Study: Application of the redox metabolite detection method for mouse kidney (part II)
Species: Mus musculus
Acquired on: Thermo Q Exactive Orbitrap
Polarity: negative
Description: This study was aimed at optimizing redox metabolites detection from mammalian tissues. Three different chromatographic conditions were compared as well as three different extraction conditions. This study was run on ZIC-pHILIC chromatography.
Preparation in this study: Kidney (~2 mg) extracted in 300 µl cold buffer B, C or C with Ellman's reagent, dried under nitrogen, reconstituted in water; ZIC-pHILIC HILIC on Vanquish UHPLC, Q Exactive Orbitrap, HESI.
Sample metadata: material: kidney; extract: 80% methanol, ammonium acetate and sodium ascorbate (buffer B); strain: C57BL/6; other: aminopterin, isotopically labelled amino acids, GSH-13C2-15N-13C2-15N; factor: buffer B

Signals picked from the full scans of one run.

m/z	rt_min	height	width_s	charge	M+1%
91.022	0.15	5.9e5	31	-	-
135.971	0.20	6.6e5	9	-	-
109.041	0.20	7.3e4	6	-	-
166.054	0.45	4.7e5	15	-	-
135.971	0.70	6.5e5	6	-	-
166.054	0.78	4.8e5	18	-	-
121.029	0.78	4.8e5	32	-	-
232.925	0.78	1.0e5	3	-	-
96.977	0.85	2.8e5	25	-	-
91.022	0.88	5.9e5	8	-	-
95.980	0.88	4.2e5	40	-	-
96.977	0.98	2.3e5	8	-	-
123.902	1.00	1.0e5	78	-	-
91.022	1.03	5.7e5	12	-	-
76.970	1.03	5.4e5	34	-	-
166.054	1.05	4.9e5	12	-	-
232.925	1.05	8.6e4	3	-	-
154.947	1.05	7.4e4	72	-	-
135.971	1.13	6.5e5	17	-	-
116.929	1.20	5.9e5	34	-	-
135.971	1.23	6.3e5	6	-	-
135.945	1.28	3.4e5	9	-	-
91.022	1.30	5.8e5	10	-	-
76.970	1.30	5.5e5	18	-	-
95.980	1.30	4.1e5	10	-	-
146.966	1.30	2.1e5	69	-	-
232.925	1.33	6.9e4	5	-	-
140.978	1.53	1.7e5	60	-	-
350.870	1.53	7.3e4	17	-	-
122.968	1.55	3.1e5	45	-	-
96.977	1.55	2.8e5	39	-	-
105.936	1.55	1.8e5	97	-	-
169.087	1.55	7.5e4	16	-	-
86.000	1.60	1.2e5	84	-	-
94.993	1.65	7.5e4	10	-	-
107.934	1.70	1.4e5	46	-	-
105.019	1.70	1.3e5	40	-	-
791.490	1.73	1.7e5	7	-	-
923.509	1.73	1.1e5	7	-	-
507.303	1.73	8.3e4	4	-	-
509.249	1.73	7.6e4	4	-	-
232.924	1.73	7.1e4	3	-	-
475.265	1.75	4.1e5	8	2	53
473.249	1.75	1.9e5	6	-	-
403.753	1.75	1.9e5	7	-	-
883.538	1.75	6.7e5	7	1	39
793.506	1.75	5.8e5	7	1	50
485.249	1.75	5.6e5	6	2	51
769.507	1.75	5.6e5	9	-	-
786.537	1.75	5.2e5	6	1	43
416.761	1.75	5.1e5	7	2	55
474.257	1.75	5.1e5	6	2	43
486.257	1.75	4.8e5	7	2	41
770.514	1.75	4.8e5	10	-	-
627.502	1.75	4.7e5	7	-	-
459.294	1.75	4.5e5	6	1	23
721.506	1.75	4.3e5	9	-	-
763.517	1.75	4.1e5	17	-	-
402.745	1.75	4.0e5	5	2	54
833.521	1.75	3.8e5	6	-	-
832.517	1.75	3.0e5	9	-	-
839.493	1.75	2.8e5	7	-	-
83.060	1.75	2.3e5	7	-	-
367.358	1.75	2.3e5	12	1	25
592.364	1.75	2.3e5	6	2	67
489.277	1.75	2.2e5	7	1	33
830.501	1.75	2.2e5	6	-	-
90.062	1.75	2.0e5	7	-	-
854.503	1.75	1.8e5	6	-	-
83.059	1.75	1.5e5	7	-	-
96.170	1.75	1.5e5	9	-	-
392.761	1.75	1.5e5	8	-	-
449.249	1.75	1.4e5	4	2	46
414.745	1.75	1.4e5	5	-	-
90.060	1.75	1.3e5	7	-	-
96.169	1.75	1.3e5	9	-	-
463.288	1.75	1.2e5	3	-	-
448.241	1.75	9.8e4	7	-	-
96.282	1.75	9.5e4	7	-	-
83.171	1.75	9.1e4	7	-	-
499.264	1.75	9.0e4	6	2	68
223.028	1.75	8.7e4	4	-	-
86.946	1.75	8.6e4	6	-	-
416.255	1.75	8.0e4	3	-	-
415.753	1.75	7.5e4	4	-	-
498.758	1.75	7.2e4	3	-	-
383.353	1.75	6.7e4	4	-	-
390.745	1.77	6.3e5	6	2	62
790.541	1.78	3.1e5	17	-	-
861.554	1.78	2.5e5	6	1	44
473.283	1.78	2.2e5	6	-	-
327.180	1.78	2.1e5	7	-	-
796.520	1.78	2.1e5	9	-	-
421.227	1.78	1.9e5	7	-	-
780.486	1.78	1.9e5	6	-	-
378.745	1.78	1.3e5	4	-	-
404.255	1.78	1.1e5	4	-	-
425.258	1.78	1.0e5	6	-	-
434.295	1.78	1.0e5	6	-	-
469.284	1.78	7.4e4	3	-	-
477.304	1.78	7.3e4	3	-	-
434.237	1.80	3.0e5	8	-	-
365.343	1.80	2.6e5	8	-	-
628.505	1.80	2.2e5	9	-	-
339.327	1.80	2.1e5	7	-	-
326.278	1.80	1.3e5	4	-	-
321.211	1.80	1.3e5	7	-	-
355.322	1.80	7.8e4	6	-	-
312.299	1.80	7.3e4	6	-	-
824.548	1.82	5.2e5	17	-	-
432.279	1.82	4.9e5	9	1	25
767.547	1.82	4.7e5	19	-	-
876.581	1.82	4.1e5	14	-	-
890.560	1.82	4.1e5	13	1	60
792.545	1.82	3.9e5	16	-	-
337.205	1.82	3.5e5	9	-	-
297.280	1.82	2.4e5	10	-	-
874.565	1.82	1.6e5	6	-	-
357.280	1.82	1.6e5	12	-	-
295.265	1.82	1.2e5	7	-	-
333.153	1.82	8.6e4	4	-	-
536.505	1.84	5.4e5	11	1	43
397.227	1.84	3.3e5	7	-	-
353.200	1.85	6.5e5	9	-	-
894.591	1.85	5.7e5	16	-	-
722.515	1.85	5.3e5	16	-	-
325.275	1.85	5.3e5	8	-	-
879.600	1.85	4.4e5	13	-	-
892.574	1.85	4.3e5	19	-	-
362.237	1.85	4.3e5	7	-	-
850.566	1.85	4.1e5	12	1	77
432.222	1.85	3.5e5	7	1	35
871.594	1.85	3.5e5	17	-	-
816.543	1.85	2.5e5	10	-	-
94.733	1.85	2.4e5	13	-	-
96.287	1.85	2.4e5	16	-	-
96.286	1.85	2.3e5	14	-	-
388.253	1.85	2.0e5	7	-	-
337.311	1.85	1.9e5	10	-	-
96.398	1.85	1.6e5	14	-	-
132.929	1.85	1.6e5	12	-	-
96.397	1.85	1.4e5	12	-	-
284.246	1.85	1.2e5	4	-	-
846.591	1.87	6.5e5	14	-	-
788.526	1.87	5.7e5	16	1	53
325.218	1.87	4.0e5	10	-	-
507.273	1.87	2.7e5	12	-	-
826.561	1.87	2.7e5	12	-	-
323.259	1.87	2.6e5	8	-	-
319.228	1.87	2.2e5	10	-	-
313.078	1.87	1.9e5	7	-	-
386.238	1.87	1.8e5	9	-	-
242.221	1.87	1.7e5	10	-	-
399.269	1.87	1.5e5	13	-	-
509.288	1.89	2.6e5	9	-	-
878.596	1.90	6.5e5	17	-	-
297.244	1.90	5.7e5	12	1	20
267.233	1.90	5.4e5	9	-	-
295.228	1.90	5.0e5	6	-	-
344.154	1.90	3.6e5	7	-	-
261.149	1.90	2.2e5	5	-	-
361.239	1.90	2.2e5	9	-	-
441.253	1.90	2.0e5	8	-	-
285.222	1.90	2.0e5	12	-	-
346.170	1.90	2.0e5	7	-	-
475.696	1.90	1.8e5	8	-	-
251.129	1.92	4.9e5	6	-	-
485.682	1.92	4.3e5	12	-	-
343.228	1.92	1.9e5	12	-	-
359.223	1.92	1.6e5	9	-	-
555.274	1.92	6.5e5	13	-	-
845.579	1.92	4.1e5	23	-	-
315.290	1.92	3.3e5	9	-	-
847.596	1.92	2.9e5	16	-	-
828.579	1.92	2.5e5	9	-	-
531.272	1.92	2.4e5	13	-	-
249.186	1.92	2.2e5	5	-	-
213.186	1.92	2.2e5	12	-	-
294.179	1.92	2.2e5	37	-	-
251.096	1.92	2.0e5	4	-	-
317.212	1.92	1.9e5	8	-	-
841.549	1.92	1.9e5	9	-	-
483.273	1.92	1.9e5	10	-	-
254.184	1.92	1.7e5	5	-	-
258.153	1.92	1.6e5	9	-	-
312.254	1.92	1.5e5	4	-	-
293.212	1.92	1.5e5	4	-	-
275.202	1.92	1.4e5	9	-	-
877.583	1.92	1.3e5	9	-	-
326.279	1.92	1.2e5	3	-	-
355.265	1.92	1.2e5	6	-	-
552.272	1.92	1.1e5	7	-	-
311.223	1.92	1.1e5	16	-	-
93.619	1.92	8.5e4	12	-	-
473.682	1.94	1.4e5	9	-	-
244.138	1.95	5.9e5	8	-	-
283.257	1.95	5.5e5	9	-	-
239.060	1.95	4.5e5	16	-	-
271.228	1.95	3.9e5	12	-	-
130.931	1.95	3.3e5	44	-	-
